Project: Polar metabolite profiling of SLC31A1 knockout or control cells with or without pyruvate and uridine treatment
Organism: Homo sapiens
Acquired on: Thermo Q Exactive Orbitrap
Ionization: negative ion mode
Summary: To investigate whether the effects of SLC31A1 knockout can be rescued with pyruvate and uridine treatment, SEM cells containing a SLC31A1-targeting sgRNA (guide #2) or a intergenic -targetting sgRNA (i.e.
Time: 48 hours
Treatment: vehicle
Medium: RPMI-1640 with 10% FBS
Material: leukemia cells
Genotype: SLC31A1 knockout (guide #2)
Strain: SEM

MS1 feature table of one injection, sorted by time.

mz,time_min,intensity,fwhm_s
363.038,6.96,5.3e5,11
318.052,6.96,4.1e5,10
594.978,6.96,3.2e5,9
593.959,6.96,2.2e5,15
359.062,6.96,2.1e5,17
116.072,6.96,1.5e6,15
245.015,6.96,1.0e6,28
165.067,6.96,9.5e5,19
153.067,6.96,9.3e5,18
165.996,6.96,8.8e5,19
275.021,6.96,8.6e5,10
151.051,6.96,6.1e5,18
116.035,6.96,4.7e5,22
76.012,6.96,4.3e5,21
272.002,6.96,3.9e5,19
189.041,6.96,3.7e5,22
135.057,6.96,3.3e5,52
289.056,6.96,3.1e5,18
109.041,6.96,2.9e5,25
126.905,6.96,2.9e5,12
237.062,6.96,2.8e5,18
274.025,6.96,2.6e5,6
289.037,6.96,2.5e5,9
304.068,6.96,2.4e5,19
261.043,6.96,2.3e5,6
319.988,6.96,1.8e5,15
183.078,6.96,1.8e5,15
302.053,6.96,1.7e5,19
229.083,6.96,1.6e5,4
152.036,6.96,1.3e5,42
91.249,6.96,1.2e5,7
608.976,6.96,1.1e5,9
270.042,6.96,1.1e5,13
258.062,6.96,9.4e4,16
227.020,6.96,7.6e4,6
289.029,6.98,1.1e6,15
417.069,6.98,2.1e5,18
288.044,6.98,9.0e4,13
122.086,6.99,9.3e5,16
319.068,6.99,5.9e5,19
124.004,6.99,3.3e5,18
555.022,6.99,2.8e5,14
245.040,6.99,2.6e5,13
201.982,6.99,2.3e5,37
139.999,6.99,2.2e5,18
126.020,6.99,2.1e5,45
205.036,6.99,2.0e5,18
255.062,6.99,1.9e5,17
273.062,6.99,1.8e5,16
151.026,6.99,1.7e5,7
381.970,6.99,1.5e5,6
364.808,6.99,1.0e5,10
439.073,6.99,9.5e4,3
248.067,6.99,7.9e4,4
294.994,7.00,1.5e5,11
503.050,7.00,1.0e5,12
390.037,7.01,1.6e6,6
321.001,7.01,1.4e6,18
177.041,7.01,1.2e6,40
85.030,7.01,1.1e6,43
152.996,7.01,5.9e5,16
116.007,7.01,2.9e5,16
288.918,7.01,2.8e5,3
274.057,7.01,2.5e5,12
203.056,7.01,2.4e5,18
122.007,7.01,2.0e5,7
336.066,7.01,2.0e5,13
290.032,7.01,1.9e5,14
518.963,7.01,1.8e5,14
334.050,7.01,1.7e5,16
406.994,7.01,1.7e5,5
91.029,7.01,1.7e5,12
377.054,7.01,1.6e5,3
185.009,7.01,1.6e5,12
153.946,7.01,1.5e5,10
423.059,7.01,1.5e5,16
322.998,7.01,1.5e5,16
523.074,7.01,1.4e5,6
220.083,7.01,1.3e5,9
493.064,7.01,1.3e5,10
306.055,7.01,1.2e5,16
386.973,7.01,1.2e5,15
251.077,7.01,1.2e5,17
477.069,7.01,1.2e5,13
460.902,7.01,1.0e5,4
127.997,7.01,9.7e4,6
313.105,7.01,9.6e4,10
389.053,7.01,9.2e4,6
334.991,7.01,7.4e4,6
505.066,7.01,7.2e4,4
161.009,7.03,1.1e6,21
231.051,7.03,8.4e5,23
275.997,7.03,5.4e5,17
71.014,7.03,5.2e5,13
200.057,7.03,2.4e5,21
431.095,7.03,2.2e5,19
433.062,7.03,1.9e5,16
316.040,7.03,1.8e5,13
353.036,7.03,1.8e5,6
557.021,7.03,1.5e5,14
